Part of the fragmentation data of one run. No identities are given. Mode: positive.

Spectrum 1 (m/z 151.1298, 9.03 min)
58.0896 / 14
67.9472 / 13
117.9777 / 12
120.0814 / 20
121.0826 / 15
122.0943 / 14
128.0929 / 11
134.0978 / 41
135.1040 / 100
136.1066 / 21
151.1306 / 63

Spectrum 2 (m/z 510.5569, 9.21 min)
140.9066 / 7
161.0988 / 7
226.9485 / 7
242.9249 / 8
254.2806 / 7
256.2826 / 9
275.1988 / 7
303.8980 / 7
318.7902 / 7
328.3089 / 8
348.0336 / 8
406.2516 / 7
455.1180 / 7
455.2751 / 8
457.4137 / 7
476.7903 / 9
507.3326 / 11
507.8059 / 12
508.3268 / 11
508.3731 / 7
508.5805 / 100
510.5623 / 46

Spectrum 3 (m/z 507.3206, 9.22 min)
121.0654 / 77
156.1360 / 53
169.0843 / 66
182.2098 / 56
190.1744 / 54
191.8882 / 70
195.1079 / 59
238.0056 / 54
250.1464 / 79
284.2961 / 56
338.2421 / 80
367.1163 / 67
419.2426 / 54
437.2300 / 100
437.9474 / 69
441.2564 / 69
449.0963 / 66
470.7429 / 63
501.9897 / 56
504.5257 / 73
505.3032 / 91
505.3488 / 70

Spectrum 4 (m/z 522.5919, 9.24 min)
129.0544 / 2
148.0903 / 3
182.8899 / 2
184.8898 / 2
193.1168 / 2
193.9557 / 2
226.2503 / 2
236.9810 / 2
271.3142 / 2
319.0281 / 3
388.1142 / 3
388.8534 / 2
402.6531 / 2
433.3279 / 3
437.2268 / 3
477.3681 / 3
483.2258 / 2
499.3219 / 2
519.2993 / 2
520.5850 / 2
520.8060 / 2
522.5970 / 100

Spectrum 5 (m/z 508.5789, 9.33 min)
122.0681 / 7
133.0850 / 8
159.1143 / 7
177.1145 / 9
210.1167 / 8
241.2773 / 7
256.3010 / 7
270.3078 / 7
306.8923 / 8
309.3378 / 7
317.1114 / 7
327.2061 / 7
394.2706 / 8
439.2475 / 8
441.8876 / 9
471.8087 / 9
474.8190 / 7
496.8079 / 7
505.0753 / 7
505.3278 / 14
506.3494 / 10
508.5806 / 100

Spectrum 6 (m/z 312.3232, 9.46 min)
138.9058 / 5
176.8946 / 7
243.0951 / 8
243.9492 / 7
247.2397 / 6
249.1523 / 8
271.9230 / 8
273.9353 / 8
279.2477 / 6
283.1859 / 8
310.1430 / 6
310.3078 / 8
312.3237 / 100

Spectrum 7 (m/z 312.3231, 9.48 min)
122.1096 / 5
170.1492 / 6
171.0148 / 5
200.8591 / 7
205.0439 / 7
210.0904 / 6
270.2761 / 5
309.2112 / 7
310.1369 / 8
310.2479 / 5
310.3062 / 6
312.3245 / 100

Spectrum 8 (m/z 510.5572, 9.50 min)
151.0770 / 6
157.9891 / 6
172.1168 / 7
191.1444 / 5
242.9310 / 6
256.3061 / 6
282.3282 / 9
284.2946 / 6
284.3463 / 8
285.1825 / 6
306.8940 / 6
374.8825 / 6
444.8505 / 5
471.1049 / 6
471.1837 / 6
472.1074 / 8
492.5454 / 6
507.3281 / 15
507.8031 / 6
508.3249 / 8
508.5790 / 100
510.5593 / 87

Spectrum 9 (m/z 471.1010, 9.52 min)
116.0509 / 9
136.0379 / 2
172.1130 / 15
173.1177 / 4
195.0968 / 2
227.0805 / 3
235.1282 / 2
253.2756 / 3
268.0224 / 3
270.0300 / 2
274.1401 / 2
286.0347 / 6
310.1893 / 2
392.3449 / 3
395.1666 / 4
398.1970 / 2
454.3203 / 3
464.4425 / 2
468.3027 / 3
468.3783 / 2
469.2939 / 5
471.1061 / 100

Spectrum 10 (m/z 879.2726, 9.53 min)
95.0475 / 3
172.1165 / 26
173.1177 / 4
200.9543 / 4
216.9306 / 4
226.9559 / 9
265.9652 / 5
268.0242 / 5
331.8924 / 3
335.3166 / 3
355.0714 / 3
362.9223 / 5
398.2010 / 3
471.1040 / 100
472.1072 / 32
473.1005 / 67
473.1706 / 4
474.1053 / 14
475.1044 / 10
477.0990 / 4
487.9232 / 3
606.9120 / 3

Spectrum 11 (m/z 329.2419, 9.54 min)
91.0581 / 8
140.9561 / 7
194.9992 / 7
237.1218 / 14
270.2684 / 9
286.3119 / 14
287.3082 / 9
289.2432 / 8
295.8539 / 6
305.8820 / 9
309.3201 / 8
315.2074 / 7
326.3820 / 7
327.2123 / 6
327.2505 / 12
327.4004 / 7
329.2447 / 100

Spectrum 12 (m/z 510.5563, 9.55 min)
175.1125 / 8
195.0993 / 9
237.1126 / 10
238.9119 / 8
254.2811 / 7
255.2937 / 8
282.3140 / 14
283.3167 / 11
318.7879 / 10
420.2206 / 11
442.8627 / 8
445.2688 / 8
460.2997 / 8
471.1034 / 14
473.1017 / 10
478.2292 / 8
492.5510 / 14
507.3175 / 7
507.3500 / 8
507.8062 / 8
508.5796 / 100
510.5588 / 65

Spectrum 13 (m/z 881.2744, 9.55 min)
116.0532 / 6
172.1136 / 17
173.1155 / 9
200.9582 / 5
226.9502 / 14
228.9645 / 6
265.0911 / 6
286.0358 / 7
296.0353 / 6
337.1481 / 5
399.1979 / 5
427.7980 / 7
471.1039 / 100
472.1068 / 29
473.1011 / 50
474.1035 / 24
475.0947 / 18
537.9495 / 5
538.2911 / 5
598.3798 / 5
837.4715 / 8
879.5242 / 6

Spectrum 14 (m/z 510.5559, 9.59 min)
115.1096 / 6
116.0554 / 12
236.9841 / 6
254.2823 / 10
255.1317 / 6
282.3191 / 6
284.3295 / 6
286.3095 / 7
293.1797 / 6
297.2147 / 6
309.9437 / 5
341.3603 / 6
343.8506 / 6
442.3020 / 6
465.4078 / 6
468.5387 / 5
471.1061 / 10
475.3180 / 8
506.7408 / 7
507.3279 / 13
508.5816 / 100
510.5606 / 85

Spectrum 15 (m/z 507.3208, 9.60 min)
64.9686 / 27
144.0757 / 24
155.0734 / 25
226.9458 / 50
254.2932 / 26
257.2597 / 22
260.1182 / 29
282.3079 / 27
283.3102 / 21
303.2217 / 19
371.1808 / 24
437.2727 / 35
438.2596 / 20
441.3022 / 25
441.7539 / 24
443.7682 / 21
447.7938 / 20
453.3024 / 31
459.2115 / 19
496.2981 / 22
504.4048 / 22
507.3252 / 100

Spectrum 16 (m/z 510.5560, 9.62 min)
175.1153 / 4
177.1199 / 4
205.9403 / 4
228.9617 / 4
238.9152 / 5
254.2825 / 4
256.2966 / 6
258.2791 / 4
284.3228 / 4
299.2632 / 4
306.9005 / 4
337.1375 / 4
363.4038 / 5
394.8797 / 4
463.3578 / 6
471.1061 / 7
472.1068 / 4
493.5438 / 5
507.3351 / 9
508.3149 / 10
508.5820 / 100
510.5625 / 92

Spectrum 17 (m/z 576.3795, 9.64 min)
134.0879 / 8
161.0507 / 9
177.1066 / 10
187.0366 / 9
200.0958 / 9
207.0899 / 9
226.9490 / 10
342.7147 / 11
356.2834 / 10
383.2247 / 8
426.7861 / 9
444.8755 / 10
478.2990 / 9
495.3894 / 8
500.3942 / 8
565.4025 / 9
573.9166 / 25
574.3685 / 16
574.4017 / 10
574.4560 / 9
574.8484 / 9
576.3831 / 100

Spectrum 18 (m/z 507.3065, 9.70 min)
116.0530 / 43
200.9524 / 46
207.0983 / 40
223.0969 / 50
233.1148 / 37
256.2643 / 48
258.2818 / 86
268.2989 / 39
282.3139 / 70
286.0903 / 40
286.3047 / 49
289.1111 / 56
349.1849 / 45
371.1672 / 44
437.2291 / 100
465.2826 / 39
492.5470 / 77
493.5481 / 33
499.3614 / 37
504.2639 / 39
505.2448 / 54
505.2770 / 79

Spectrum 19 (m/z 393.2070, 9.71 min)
115.0840 / 8
122.0924 / 8
190.9327 / 9
217.1003 / 9
232.1317 / 9
247.1275 / 7
247.1650 / 7
318.3497 / 7
349.2636 / 7
353.2809 / 7
373.2159 / 8
390.9151 / 10
391.1977 / 6
393.2066 / 100

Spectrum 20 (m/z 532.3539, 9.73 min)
226.9515 / 11
232.1408 / 10
253.2882 / 8
262.9183 / 8
265.9735 / 9
288.9322 / 8
393.7968 / 8
451.7868 / 9
460.2015 / 8
465.2158 / 13
466.2436 / 12
466.8774 / 8
475.2451 / 13
495.4163 / 9
503.3141 / 10
521.3752 / 9
521.8680 / 15
529.8192 / 14
530.3489 / 12
530.3809 / 29
530.5237 / 24
532.3546 / 100

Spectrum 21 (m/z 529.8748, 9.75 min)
121.0588 / 42
177.1226 / 69
226.9515 / 58
261.1335 / 44
276.1637 / 50
305.2108 / 49
305.7917 / 53
326.9075 / 49
329.2377 / 85
393.2401 / 45
395.2232 / 51
396.2294 / 50
403.3725 / 55
484.7147 / 44
489.3484 / 45
490.1588 / 46
490.9258 / 58
496.8171 / 41
521.3705 / 73
527.2574 / 45
527.3008 / 59
527.3864 / 100

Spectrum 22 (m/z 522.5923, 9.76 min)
156.0737 / 1
166.0878 / 2
178.1065 / 1
182.8953 / 1
184.8897 / 1
191.9017 / 2
221.1394 / 2
242.2954 / 1
270.1310 / 1
270.3167 / 6
299.0082 / 1
320.8516 / 2
336.2534 / 2
336.7536 / 1
435.7423 / 2
459.3093 / 2
462.3641 / 2
481.1280 / 2
485.7928 / 2
503.3011 / 1
520.5740 / 5
522.5957 / 100

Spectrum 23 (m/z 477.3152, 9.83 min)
133.0848 / 7
153.0561 / 8
158.9685 / 9
161.1313 / 7
172.1202 / 6
177.1120 / 6
195.0908 / 6
198.1606 / 6
226.9451 / 6
240.1901 / 6
341.0326 / 6
397.1365 / 8
434.8699 / 6
441.3810 / 6
459.3302 / 5
474.1161 / 6
474.3502 / 6
475.0864 / 8
475.2609 / 5
475.3212 / 7
475.3892 / 5
477.3155 / 100

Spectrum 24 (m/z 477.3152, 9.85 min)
140.0712 / 4
153.0536 / 4
163.1078 / 4
173.1178 / 4
180.9893 / 4
199.0300 / 5
210.1135 / 4
221.1480 / 4
263.9935 / 4
276.1598 / 4
278.3503 / 4
304.1958 / 4
343.1491 / 4
365.1938 / 5
384.8974 / 4
413.2646 / 4
442.3430 / 4
474.8226 / 4
475.1052 / 5
475.2618 / 5
475.4082 / 4
477.3163 / 100

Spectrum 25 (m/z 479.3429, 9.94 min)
109.0275 / 6
111.0400 / 5
133.0850 / 5
136.0516 / 5
153.0555 / 5
171.0645 / 6
172.0708 / 5
174.1056 / 5
197.1032 / 5
208.1136 / 6
209.0967 / 6
239.1550 / 5
365.2128 / 6
366.2436 / 5
379.2571 / 6
391.2493 / 5
393.3582 / 6
419.2177 / 5
441.2963 / 5
444.2964 / 5
477.3194 / 100
477.3761 / 7

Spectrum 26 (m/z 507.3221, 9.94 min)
123.1148 / 18
160.8613 / 16
171.0775 / 16
200.1014 / 18
226.9483 / 20
254.2801 / 20
256.2709 / 17
270.3175 / 16
282.3185 / 26
284.3260 / 17
287.2970 / 16
288.9340 / 24
359.2233 / 18
436.2202 / 19
437.2466 / 33
441.2978 / 17
465.7897 / 16
466.2065 / 18
487.3601 / 18
504.5476 / 20
505.3365 / 48
507.3213 / 100

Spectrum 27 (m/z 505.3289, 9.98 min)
117.0349 / 21
121.0629 / 19
129.9896 / 21
176.1171 / 19
181.1122 / 18
184.8873 / 26
213.9824 / 19
223.1354 / 18
267.1589 / 21
304.9320 / 19
320.8751 / 21
361.0848 / 21
371.1597 / 23
381.1775 / 22
416.2408 / 18
422.1398 / 22
428.8931 / 27
437.2202 / 21
489.3869 / 21
502.3096 / 19
503.2821 / 28
505.3338 / 100

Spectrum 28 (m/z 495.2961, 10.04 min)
63.0563 / 3
158.9628 / 3
214.0672 / 3
222.9723 / 2
226.9522 / 9
227.9599 / 3
242.2954 / 3
242.8410 / 2
253.2753 / 3
270.3143 / 3
331.2687 / 2
360.8850 / 3
409.7850 / 2
413.2611 / 3
454.7865 / 3
459.7403 / 3
492.2758 / 3
492.5408 / 3
493.2142 / 3
493.3167 / 4
493.3627 / 4
495.3009 / 100

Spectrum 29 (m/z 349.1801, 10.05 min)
90.9746 / 9
155.1055 / 10
238.9181 / 12
282.9016 / 6
305.2454 / 9
313.9861 / 7
346.2090 / 8
347.1306 / 12
347.1821 / 7
347.2133 / 8
347.2522 / 5
347.2949 / 7
349.1824 / 100

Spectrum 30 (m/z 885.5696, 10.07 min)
158.9587 / 4
226.9529 / 5
277.9293 / 2
286.0671 / 3
301.1393 / 3
314.3002 / 3
410.4729 / 3
411.2973 / 3
413.2646 / 31
414.2724 / 7
414.9461 / 3
415.2712 / 3
457.2900 / 2
494.5687 / 5
494.8272 / 2
495.2997 / 100
496.3021 / 30
497.3050 / 5
498.3507 / 3
819.2855 / 2
881.6155 / 4
885.5767 / 8

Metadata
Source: Cyanobacteria
Mass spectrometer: maXis
Preparation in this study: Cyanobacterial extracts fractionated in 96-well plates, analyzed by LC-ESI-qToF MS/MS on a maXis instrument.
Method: LC-ESI-qToF MS/MS, maXis
Data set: Cyanobacteria
Repository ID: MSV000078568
